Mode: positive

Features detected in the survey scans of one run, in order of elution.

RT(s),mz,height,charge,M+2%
1005,583.586,5.1e1,-,-
1005,668.609,4.2e1,-,-
1005,669.600,3.9e1,-,-
1005,720.701,3.9e1,-,-
1005,531.443,2.8e1,-,-
1005,407.321,2.7e1,-,-
1005,136.016,2.0e1,-,-
1005,491.409,1.8e1,-,-
1005,763.517,1.2e1,-,-
1005,563.511,5.7e1,-,-
1005,586.526,5.0e1,-,-
1005,301.144,1.3e1,-,-
1006,690.662,6.1e1,-,-
1006,628.569,6.0e1,-,-
1006,549.498,5.2e1,-,-
1006,600.531,5.1e1,-,-
1006,556.565,4.5e1,-,-
1006,655.569,4.2e1,-,-
1006,533.463,3.0e1,-,-
1006,724.661,2.8e1,-,-
1006,666.799,1.9e1,-,-
1006,440.418,1.3e1,-,-
1006,617.552,6.2e1,-,-
1006,678.663,6.1e1,-,-
1006,631.577,5.8e1,-,-
1006,506.459,3.7e1,-,-
1006,514.524,3.1e1,-,-
1006,541.535,3.0e1,-,-
1006,627.645,1.7e1,-,-
1006,619.426,1.5e1,-,-
1006,384.322,1.3e1,-,-
1007,676.651,7.5e1,-,-
1007,635.602,7.4e1,-,-
1007,362.919,5.7e1,-,-
1007,614.542,5.7e1,-,-
1007,702.658,4.9e1,-,-
1007,673.616,4.8e1,-,-
1007,572.506,4.7e1,-,-
1007,627.542,4.5e1,-,-
1007,716.668,4.1e1,-,-
1007,146.977,3.9e1,-,-
1007,682.611,3.8e1,-,-
1007,685.628,3.2e1,-,-
1007,734.757,3.0e1,-,-
1007,507.447,2.8e1,-,-
1007,802.770,2.2e1,-,-
1007,522.492,6.1e1,-,-
1007,672.618,5.8e1,-,-
1007,508.466,5.1e1,-,-
1007,706.709,3.4e1,-,-
1007,530.455,3.2e1,-,-
1007,838.803,2.9e1,-,-
1007,472.469,1.9e1,-,-
1007,751.501,1.2e1,-,-
1008,498.885,4.4e1,-,-
1008,421.326,2.5e1,-,-
1008,738.683,2.3e1,-,-
1008,355.266,2.1e1,-,-
1008,575.515,5.4e1,-,-
1008,651.636,5.3e1,-,-
1008,487.355,3.9e1,-,-
1008,720.719,3.0e1,-,-
1008,397.324,2.4e1,-,-
1008,486.492,2.4e1,-,-
1008,197.971,1.5e1,-,-
1009,510.495,6.3e1,-,-
1009,675.629,4.5e1,-,-
1009,583.569,4.5e1,-,-
1009,102.082,2.5e1,-,-
1009,619.572,7.7e1,-,-
1009,526.512,6.7e1,-,-
1009,597.593,5.3e1,-,-
1009,659.601,5.0e1,-,-
1009,689.660,3.2e1,-,-
1009,712.640,2.7e1,-,-
1009,341.257,2.5e1,-,-
1009,555.426,2.0e1,-,-
1009,757.614,1.9e1,-,-
1009,438.384,1.5e1,-,-
1010,605.565,6.9e1,-,-
1010,666.688,4.6e1,-,-
1010,516.437,2.0e1,-,-
1010,644.586,7.6e1,-,-
1010,637.622,6.9e1,-,-
1010,534.494,5.8e1,-,-
1010,494.457,3.8e1,-,-
1010,473.345,1.8e1,-,-
1010,327.236,1.3e1,-,-
1011,656.592,5.1e1,-,-
1011,702.669,4.8e1,-,-
1011,502.413,1.9e1,-,-
1011,301.131,1.5e1,-,-
1011,577.528,7.1e1,-,-
1011,591.551,6.7e1,-,-
1011,690.659,6.4e1,1,-
1011,551.508,5.5e1,-,-
1011,537.504,5.3e1,-,-
1011,546.479,5.2e1,-,-
1011,687.652,3.3e1,-,-
1011,492.446,3.2e1,-,-
1011,717.676,2.9e1,-,-
1011,185.108,1.7e1,-,-
1011,753.688,1.3e1,-,-
1012,686.631,5.8e1,-,-
1012,615.528,4.7e1,-,-
1012,539.512,4.4e1,-,-
1012,641.562,4.1e1,-,-
1012,728.676,3.8e1,-,-
1012,359.228,2.2e1,-,-
1012,796.722,1.4e1,-,-
1012,136.018,1.4e1,-,-
1012,678.667,7.2e1,-,-
1012,574.517,6.7e1,-,-
1012,656.597,5.6e1,-,-
1012,496.478,5.5e1,-,-
1012,587.522,4.1e1,-,-
1012,655.578,4.0e1,-,-
1012,443.320,3.8e1,-,-
1012,626.547,3.8e1,-,-
1012,541.108,3.7e1,-,-
1012,527.532,3.1e1,-,-
1012,544.474,3.0e1,-,-
1012,504.444,2.5e1,-,-
1012,744.705,2.4e1,-,-
1012,468.437,2.3e1,-,-
1012,186.145,2.1e1,-,-
1012,597.482,1.9e1,-,-
1012,483.452,1.8e1,-,-
1013,593.562,7.5e1,-,-
1013,512.507,6.0e1,-,-
1013,615.544,5.3e1,-,-
1013,520.465,4.8e1,-,-
1013,684.614,4.5e1,1,-
1013,573.491,4.4e1,-,-
1013,355.272,3.3e1,-,-
1013,711.635,2.5e1,-,-
1013,464.403,2.0e1,-,-
1013,607.571,7.6e1,-,-
1013,553.530,5.9e1,-,-
1013,669.591,5.1e1,-,-
1013,523.480,3.6e1,-,-
1013,537.157,3.5e1,-,-
1013,541.536,3.3e1,-,-
1013,673.866,2.6e1,-,-
1013,492.432,2.6e1,-,-
1013,392.291,2.1e1,-,-
1013,756.717,1.9e1,-,-
1013,870.733,1.6e1,-,-
1013,327.233,1.3e1,-,-
1014,674.639,7.5e1,-,-
1014,673.627,4.9e1,-,-
1014,399.297,4.4e1,-,-
1014,689.639,4.4e1,-,-
1014,566.877,3.7e1,-,-
1014,638.627,7.4e1,-,-
1014,661.614,5.9e1,-,-
1014,645.594,5.6e1,-,-
1014,700.650,4.9e1,-,-
1014,518.450,3.8e1,-,-
1014,514.509,3.5e1,-,-
1014,401.275,1.6e1,-,-
1014,906.808,1.6e1,-,-
1015,652.637,6.6e1,-,-
1015,526.519,6.5e1,-,-
1015,362.921,6.3e1,-,-
1015,584.591,4.6e1,-,-
1015,657.575,4.5e1,-,-
1015,687.636,4.1e1,-,-
1015,533.462,3.5e1,-,-
1015,597.497,2.5e1,-,-
1015,676.643,7.4e1,-,-
1015,619.579,7.2e1,-,-
1015,633.590,6.9e1,-,-
1015,579.547,6.9e1,-,-
1015,574.509,6.2e1,-,-
1015,692.683,5.7e1,-,-
1015,712.645,3.3e1,-,-
1015,326.868,3.1e1,-,-
1015,634.854,3.0e1,-,-
1015,462.830,1.6e1,-,-
1016,586.508,5.0e1,-,-
1016,766.724,1.8e1,-,-
1016,763.486,1.5e1,-,-
1016,560.505,5.4e1,-,-
1016,640.644,3.6e1,-,-
1017,600.529,6.5e1,-,-
1017,601.527,5.5e1,-,-
1017,586.519,5.1e1,-,-
1017,506.451,4.2e1,-,-
1017,802.763,2.6e1,-,-
1017,605.558,6.6e1,-,-
1017,581.571,6.0e1,-,-
1017,672.624,5.9e1,-,-
1017,614.529,5.8e1,-,-
1017,718.695,4.8e1,-,-
1017,615.532,4.8e1,-,-
1017,532.470,4.1e1,-,-
1018,570.575,4.7e1,-,-
1018,498.489,4.7e1,-,-
1018,640.566,4.5e1,-,-
1018,414.266,4.2e1,-,-
1018,487.352,3.5e1,-,-
1018,841.782,1.8e1,-,-
1018,575.514,4.8e1,-,-
1018,521.481,3.0e1,-,-
1019,583.581,4.7e1,-,-
1019,556.563,4.3e1,-,-
1019,598.502,3.2e1,-,-
1019,659.602,5.5e1,-,-
1020,770.822,3.0e1,-,-
1020,407.322,5.3e1,-,-
1020,340.011,3.7e1,-,-
1020,686.420,3.1e1,-,-
1020,240.225,2.3e1,-,-
1020,149.928,1.7e1,-,-
1021,698.634,7.0e1,1,-
1021,303.297,6.5e1,-,-
1021,680.678,4.8e1,-,-
1021,146.978,3.8e1,-,-
1021,669.581,3.8e1,-,-
1021,683.612,3.0e1,-,-
1021,906.784,2.2e1,-,-
1021,304.964,1.7e1,-,-
1021,522.486,6.6e1,-,-
1021,605.571,6.0e1,-,-
1021,284.175,5.7e1,-,-
1022,512.508,6.6e1,-,-
1022,700.663,4.9e1,-,-
1022,587.506,4.4e1,-,-
1022,530.834,3.0e1,-,-
1022,760.726,2.5e1,-,-
1022,313.228,2.3e1,-,-
1022,741.848,2.0e1,-,-
1022,546.477,5.7e1,-,-
1022,603.549,5.3e1,-,-
1022,599.511,4.5e1,-,-
1022,186.140,2.3e1,-,-
1023,679.668,5.7e1,-,-
1023,600.540,5.2e1,-,-
1023,665.646,5.2e1,-,-
1023,684.627,4.3e1,-,-
1023,511.483,4.3e1,-,-
1023,720.700,3.6e1,-,-
1023,746.717,3.5e1,-,-
1023,711.632,3.2e1,-,-
1023,723.697,2.6e1,-,-
1023,468.449,2.6e1,-,-
1023,490.415,2.3e1,-,-
1023,341.268,2.2e1,-,-
1023,692.691,6.5e1,-,-
1023,487.355,6.0e1,-,-
1023,724.653,3.8e1,-,-
1023,521.464,3.2e1,-,-
1023,466.424,2.8e1,-,-
1023,478.428,2.7e1,-,-
1024,586.516,7.0e1,-,-
1024,567.539,6.8e1,-,-
1024,598.604,5.0e1,-,-
1024,702.846,4.8e1,-,-
1024,136.018,2.1e1,-,-
1024,575.508,6.9e1,-,-
1024,553.538,6.0e1,-,-
1024,718.682,5.3e1,-,-
1024,573.496,4.7e1,-,-
1024,514.518,4.2e1,-,-
1024,523.491,4.1e1,-,-
1024,544.459,3.3e1,-,-
1024,527.517,3.2e1,-,-
1024,507.452,3.1e1,-,-
1024,391.271,2.7e1,-,-
1024,470.457,2.7e1,-,-
1024,803.752,1.9e1,-,-
1025,563.512,7.1e1,-,-
1025,686.625,6.5e1,-,-
1025,838.809,3.4e1,-,-
1025,959.543,3.0e1,-,-
1025,625.500,2.4e1,-,-
1025,572.502,5.5e1,-,-
1025,655.575,4.9e1,-,-
1025,484.476,4.6e1,-,-
1025,530.447,3.3e1,-,-
1025,502.419,2.6e1,-,-
1025,1042.788,1.5e1,-,-
1026,534.491,7.3e1,-,-
1026,510.488,7.3e1,-,-
1026,600.524,7.1e1,-,-
1026,537.508,6.0e1,-,-
1026,494.457,5.8e1,-,-
1026,601.531,5.6e1,-,-
1026,611.619,5.2e1,-,-
1026,393.287,4.6e1,-,-
1026,559.480,4.3e1,-,-
1026,605.876,2.8e1,-,-
1026,974.802,2.3e1,-,-
1026,102.125,1.5e1,-,-
1026,415.277,1.3e1,-,-
1026,656.580,7.2e1,-,-
1026,508.471,6.7e1,-,-
1026,714.666,5.2e1,-,-
1026,556.553,4.9e1,-,-
1026,740.679,3.7e1,-,-
1026,103.956,2.5e1,-,-
1026,368.375,2.3e1,-,-
1027,512.504,7.0e1,-,-
1027,657.583,6.8e1,-,-
1027,692.670,6.6e1,-,-
1027,704.669,6.5e1,-,-
1027,651.637,6.0e1,-,-
1027,675.643,5.8e1,-,-
1027,615.530,5.7e1,-,-
1027,525.499,5.6e1,-,-
1027,547.484,4.8e1,-,-
1027,541.535,3.9e1,-,-
1027,802.765,3.6e1,-,-
1027,555.428,2.3e1,-,-
1027,476.414,2.1e1,-,-
1027,243.931,1.6e1,-,-
1027,510.482,7.4e1,-,-
1027,702.672,7.0e1,-,-
1027,657.594,6.3e1,-,-
1027,572.495,5.6e1,-,-
1027,518.456,4.4e1,-,-
1027,422.325,4.0e1,-,-
1027,401.921,3.8e1,-,-
1027,697.619,3.8e1,-,-
1027,481.432,2.3e1,-,-
1027,489.402,2.3e1,-,-
1027,294.935,1.6e1,-,-
1028,603.539,7.5e1,-,-
1028,566.879,6.4e1,-,-
1028,689.643,4.9e1,-,-
1028,762.757,2.3e1,-,-
1028,369.282,1.5e1,-,-
1028,628.565,7.4e1,-,-
1028,498.487,5.7e1,-,-
1028,441.297,5.1e1,-,-
1028,754.702,3.1e1,-,-
1028,519.458,3.0e1,-,-
1028,741.652,2.6e1,-,-
1029,561.497,6.1e1,-,-
1029,531.379,5.8e1,-,-
1029,558.474,5.3e1,-,-
1029,469.912,4.9e1,-,-
1029,712.641,4.4e1,-,-
1029,542.548,3.7e1,-,-
1029,537.904,3.5e1,-,-
1029,504.431,3.2e1,-,-
1029,493.429,3.1e1,-,-
1029,478.430,2.7e1,-,-
1029,102.087,2.6e1,-,-
1029,217.099,1.6e1,-,-
1029,589.526,7.4e1,-,-
1029,721.572,5.6e1,-,-
1029,691.666,5.6e1,-,-
1029,770.836,4.9e1,-,-
1029,906.792,3.1e1,-,-
1030,146.979,4.4e1,-,-
1030,742.708,2.7e1,-,-
1030,103.953,2.7e1,-,-
1030,466.430,2.5e1,-,-
1030,147.929,2.1e1,-,-
1030,440.406,1.7e1,-,-
1030,413.263,7.4e1,-,-
1030,559.489,4.9e1,-,-
1030,556.564,4.8e1,-,-
1030,587.520,4.7e1,-,-
1030,468.441,3.4e1,-,-
1030,529.429,2.5e1,-,-
1031,684.623,5.9e1,-,-
1031,569.566,5.8e1,-,-
1031,718.694,5.8e1,-,-
1031,555.554,4.2e1,-,-
1031,186.145,2.4e1,-,-
1031,741.690,2.0e1,-,-
1031,526.408,1.9e1,-,-
1031,643.566,6.5e1,-,-
1031,708.708,5.4e1,-,-
1031,613.526,4.9e1,-,-
1031,129.986,4.4e1,-,-
1031,513.514,3.1e1,-,-
1031,490.421,3.0e1,-,-
1031,514.526,3.0e1,-,-
1031,470.458,2.6e1,-,-
1031,429.305,2.6e1,-,-
1031,357.255,2.1e1,-,-
1032,496.471,6.6e1,-,-
1032,611.606,6.5e1,-,-
1032,1347.881,3.8e1,-,-
1032,427.312,2.8e1,-,-
1032,531.460,2.5e1,-,-
1033,600.535,7.4e1,-,-
1033,670.611,6.8e1,-,-
1033,532.468,6.1e1,-,-
1033,535.488,5.8e1,-,-
1033,697.605,5.1e1,-,-
1033,561.504,4.9e1,-,-
1033,746.701,4.7e1,-,-
1033,688.449,4.6e1,-,-
1033,732.694,4.5e1,-,-
1033,938.740,2.5e1,-,-
